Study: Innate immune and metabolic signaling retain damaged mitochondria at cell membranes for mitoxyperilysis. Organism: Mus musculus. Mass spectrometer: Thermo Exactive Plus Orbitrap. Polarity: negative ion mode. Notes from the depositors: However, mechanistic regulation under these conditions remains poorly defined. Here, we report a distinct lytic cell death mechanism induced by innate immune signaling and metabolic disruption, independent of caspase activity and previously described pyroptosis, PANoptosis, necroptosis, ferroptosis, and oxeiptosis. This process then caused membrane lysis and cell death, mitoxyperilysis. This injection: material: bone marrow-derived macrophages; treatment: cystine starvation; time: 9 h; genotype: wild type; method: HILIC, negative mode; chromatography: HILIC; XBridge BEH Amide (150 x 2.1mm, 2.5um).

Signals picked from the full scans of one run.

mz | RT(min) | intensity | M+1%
515.1201 | 15.50 | 6.4e5 | -
709.1406 | 15.50 | 6.3e5 | -
130.0873 | 15.50 | 4.6e5 | -
785.0223 | 15.50 | 3.9e5 | -
275.0780 | 15.50 | 3.7e5 | -
477.9871 | 15.50 | 3.1e5 | -
127.9966 | 15.50 | 2.3e5 | -
213.1246 | 15.50 | 2.0e5 | -
620.0473 | 15.50 | 1.7e5 | -
80.9251 | 15.50 | 8.6e4 | -
221.0930 | 15.54 | 1.2e6 | -
854.1036 | 15.54 | 1.1e6 | 26
666.0497 | 15.54 | 8.7e5 | -
584.0461 | 15.54 | 8.5e5 | -
176.0273 | 15.54 | 8.1e5 | -
502.0420 | 15.54 | 7.8e5 | -
748.0539 | 15.54 | 6.2e5 | -
881.0533 | 15.54 | 5.1e5 | -
292.0334 | 15.54 | 3.8e5 | -
538.0419 | 15.54 | 3.6e5 | -
422.0365 | 15.54 | 2.4e5 | -
879.5506 | 15.54 | 2.3e5 | -
340.0334 | 15.54 | 2.2e5 | -
836.0957 | 15.54 | 1.8e5 | -
750.0520 | 15.54 | 1.8e5 | -
259.0830 | 15.54 | 1.8e5 | -
228.0851 | 15.54 | 8.9e4 | -
171.1026 | 15.54 | 5.7e4 | -
255.1324 | 15.57 | 1.0e6 | -
344.0726 | 15.57 | 1.0e6 | -
202.0486 | 15.57 | 9.6e5 | -
420.0395 | 15.57 | 9.5e5 | -
365.1307 | 15.57 | 9.2e5 | -
694.0691 | 15.57 | 9.1e5 | 42
776.0730 | 15.57 | 7.1e5 | 24
303.0962 | 15.57 | 7.0e5 | -
338.0363 | 15.57 | 6.7e5 | -
290.0331 | 15.57 | 6.6e5 | -
91.6327 | 15.57 | 6.4e5 | -
447.1334 | 15.57 | 6.1e5 | -
